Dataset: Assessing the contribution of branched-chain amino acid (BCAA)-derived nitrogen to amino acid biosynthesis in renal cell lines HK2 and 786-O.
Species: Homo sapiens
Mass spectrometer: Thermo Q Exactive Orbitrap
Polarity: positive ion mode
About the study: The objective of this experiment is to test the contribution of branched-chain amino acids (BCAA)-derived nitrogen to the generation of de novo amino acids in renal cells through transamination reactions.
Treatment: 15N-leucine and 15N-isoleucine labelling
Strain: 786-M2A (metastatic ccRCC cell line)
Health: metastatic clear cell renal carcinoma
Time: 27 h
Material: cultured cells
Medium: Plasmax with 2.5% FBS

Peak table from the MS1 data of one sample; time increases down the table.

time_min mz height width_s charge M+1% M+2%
1.88 245.149 1.4e5 19 - - -
1.88 146.081 1.3e5 19 - - -
1.88 226.107 1.3e5 13 - - -
1.88 346.072 1.0e5 6 - - -
1.88 162.929 1.0e5 12 - - -
1.88 158.117 9.5e4 13 - - -
1.88 169.122 8.7e4 8 - - -
1.90 435.213 8.9e5 41 - - -
1.90 245.095 3.3e5 8 - - -
1.90 202.921 2.4e5 22 - - -
1.90 198.087 2.0e5 8 - - -
1.90 101.115 2.0e5 28 - - -
1.90 106.086 1.7e5 24 - - -
1.90 274.164 1.5e5 9 - - -
1.90 105.953 1.4e5 8 - - -
1.90 223.096 1.4e5 47 - - -
1.90 236.148 1.1e5 24 - - -
1.90 252.047 1.1e5 23 - - -
1.90 189.073 1.1e5 16 - - -
1.90 143.106 1.1e5 23 - - -
1.90 237.169 1.0e5 56 - - -
1.90 140.143 9.8e4 16 - - -
1.90 428.299 8.9e4 23 - - -
1.92 250.050 1.1e6 19 - - -
1.92 346.030 2.3e5 161 - - -
1.92 147.162 1.7e5 12 - - -
1.92 165.075 1.7e5 7 - - -
1.92 182.102 1.7e5 9 - - -
1.92 187.057 1.6e5 10 - - -
1.92 212.126 1.6e5 18 - - -
1.92 115.123 1.5e5 39 - - -
1.92 108.080 1.5e5 87 - - -
1.92 216.122 1.1e5 19 - - -
1.92 155.129 1.0e5 19 - - -
1.92 182.023 1.0e5 9 - - -
1.92 187.999 9.7e4 36 - - -
1.92 166.143 9.4e4 42 - - -
1.92 103.086 9.4e4 36 - - -
1.95 86.060 7.0e5 28 - - -
1.95 191.048 2.0e5 14 - - -
1.95 320.242 1.9e5 89 - - -
1.95 276.180 1.8e5 15 - - -
1.95 112.112 1.5e5 15 - - -
1.95 122.081 1.5e5 21 - - -
1.95 322.153 1.1e5 14 - - -
1.95 115.075 9.6e4 64 - - -
1.97 164.066 2.2e5 21 - - -
1.97 268.892 1.9e5 22 - - -
1.97 308.885 1.0e5 23 - - -
1.97 218.062 8.9e4 19 - - -
1.97 95.060 8.7e4 10 - - -
1.99 212.105 2.1e5 17 - - -
1.99 94.065 1.2e5 88 - - -
1.99 231.083 8.3e4 28 - - -
2.01 298.273 4.0e5 32 1 22 -
2.01 282.278 3.2e5 32 - - -
2.01 220.177 1.0e5 46 - - -
2.01 137.983 9.5e4 12 - - -
2.01 112.050 9.2e4 34 - - -
2.01 215.163 8.3e4 38 - - -
2.03 273.090 2.9e5 26 - - -
2.03 335.024 9.1e4 19 - - -
2.03 225.109 8.6e4 10 - - -
2.03 256.058 8.5e4 13 - - -
2.05 98.984 6.7e5 16 - - -
2.05 101.107 2.0e5 41 - - -
2.05 153.091 1.1e5 19 - - -
2.05 322.271 1.1e5 15 - - -
2.05 260.148 9.7e4 25 - - -
2.05 115.088 9.4e4 6 - - -
2.05 476.305 9.4e4 28 - - -
2.07 185.128 6.6e5 38 1 11 -
2.07 155.117 2.4e5 24 - - -
2.07 152.128 1.6e5 50 - - -
2.07 250.987 1.1e5 43 - - -
2.09 151.096 6.4e5 56 - - -
2.09 327.380 2.7e5 23 - - -
2.09 272.257 1.3e5 49 - - -
2.09 152.107 1.1e5 16 - - -
2.09 286.273 9.8e4 21 - - -
2.09 104.107 9.7e4 30 - - -
2.09 520.331 8.5e4 11 - - -
2.11 110.060 2.1e5 24 - - -
2.11 208.133 1.7e5 36 - - -
2.11 275.136 1.4e5 32 - - -
2.11 114.095 1.1e5 14 - - -
2.14 221.138 9.8e4 43 - - -
2.14 176.037 8.9e4 16 - - -
2.14 284.169 8.7e4 8 - - -
2.14 584.471 8.5e4 29 - - -
2.14 175.096 8.3e4 21 - - -
2.16 254.993 1.0e5 44 - - -
2.18 298.096 7.3e5 13 1 10 -
2.18 299.092 1.5e5 13 - - -
2.18 139.050 1.4e5 18 - - -
2.18 332.330 1.2e5 19 - - -
2.18 271.074 1.1e5 14 - - -
2.20 170.092 8.4e4 15 - - -
2.22 139.017 4.9e5 13 - - -
2.22 234.917 4.1e5 46 - - -
2.24 274.909 2.4e5 42 - - -
2.24 167.092 1.7e5 14 - - -
2.24 86.096 1.2e5 15 - - -
2.26 340.881 1.1e5 37 - - -
2.28 168.945 2.3e5 46 - - -
2.37 318.899 1.0e5 38 - - -
2.39 144.927 1.4e5 37 - - -
2.43 289.256 1.6e5 48 - - -
2.43 483.407 9.5e4 29 - - -
2.47 277.198 1.2e5 38 - - -
2.51 310.234 3.2e5 80 - - -
2.53 336.309 1.4e5 51 - - -
2.53 333.188 1.1e5 44 - - -
2.53 439.381 1.1e5 57 - - -
2.53 215.125 8.5e4 21 - - -
2.55 405.198 2.5e5 38 - - -
2.55 198.185 2.0e5 51 - - -
2.55 388.226 1.6e5 23 - - -
2.55 251.175 1.5e5 35 - - -
2.55 244.190 1.4e5 11 - - -
2.55 178.069 1.1e5 15 - - -
2.55 220.169 1.0e5 55 - - -
2.55 200.200 9.9e4 34 - - -
2.55 324.845 8.5e4 5 - - -
2.55 145.979 8.3e4 29 - - -
2.58 313.175 4.1e5 21 - - -
2.58 262.143 3.6e5 9 1 17 -
2.58 302.304 3.3e5 8 - - -
2.58 151.032 2.7e5 10 - - -
2.58 335.156 2.5e5 60 - - -
2.58 502.291 1.9e5 9 - - -
2.58 480.307 1.7e5 8 - - -
2.58 466.327 1.5e5 10 - - -
2.58 364.341 1.4e5 87 - - -
2.58 338.265 1.1e5 50 - - -
2.58 242.283 9.8e4 5 - - -
2.58 371.325 9.3e4 15 - - -
2.60 343.294 7.7e5 8 1 25 -
2.60 225.133 6.1e5 6 - - -
2.60 267.144 6.0e5 5 - - -
2.60 134.081 5.8e5 10 - - -
2.60 316.283 5.3e5 10 1 22 -
2.60 282.278 4.8e5 7 - - -
2.60 496.338 4.1e5 8 - - -
2.60 256.165 3.6e5 11 - - -
2.60 166.097 3.3e5 18 - - -
2.60 260.127 3.2e5 9 - - -
2.60 252.158 2.8e5 5 - - -
2.60 96.044 2.5e5 9 - - -
2.60 372.185 2.3e5 5 - - -
2.60 240.170 2.2e5 14 - - -
2.60 522.354 2.1e5 8 - - -
2.60 446.258 2.0e5 5 - - -
2.60 226.179 1.9e5 7 - - -
2.60 128.107 1.7e5 46 - - -
2.60 491.359 1.7e5 5 - - -
2.60 82.052 1.5e5 44 - - -
2.60 260.221 1.5e5 75 - - -
2.60 264.268 1.5e5 6 - - -
2.60 198.148 1.4e5 8 - - -
2.60 227.174 1.4e5 6 - - -
2.60 399.212 1.3e5 10 - - -
2.60 283.164 1.2e5 42 - - -
2.60 200.127 1.2e5 14 - - -
2.60 268.153 1.1e5 10 - - -
2.60 212.164 1.0e5 5 - - -
2.60 98.096 1.0e5 15 - - -
2.60 527.433 9.0e4 37 - - -
2.62 299.093 9.9e5 5 - - -
2.62 306.180 9.9e5 5 - - -
2.62 358.206 9.5e5 5 - - -
2.62 435.131 9.0e5 5 - - -
2.62 145.031 8.9e5 5 - - -
2.62 176.037 8.8e5 5 - - -
2.62 203.048 8.6e5 5 - - -
2.62 302.146 7.0e5 6 - - -
2.62 280.165 6.7e5 6 - - -
2.62 202.179 6.7e5 5 - - -
2.62 247.166 6.5e5 8 - - -
2.62 275.110 6.2e5 4 - - -
2.62 122.096 5.8e5 8 - - -
2.62 402.232 5.4e5 7 - - -
2.62 244.263 5.4e5 6 - - -
2.62 170.117 5.2e5 7 - - -
2.62 125.071 5.1e5 9 - - -
2.62 260.185 5.0e5 6 - - -
2.62 284.133 4.7e5 6 - - -
2.62 228.122 4.3e5 5 - - -
2.62 462.341 4.1e5 4 - - -
2.62 318.299 3.8e5 6 - - -
2.62 122.090 3.8e5 5 - - -
2.62 297.080 3.6e5 5 - - -
2.62 297.153 3.5e5 5 - - -
2.62 210.079 3.5e5 5 - - -
2.62 334.294 3.5e5 6 - - -
2.62 144.065 3.4e5 6 - - -
2.62 277.094 3.0e5 5 - - -
2.62 127.086 2.8e5 10 - - -
2.62 214.252 2.7e5 5 - - -
2.62 235.117 2.2e5 7 - - -
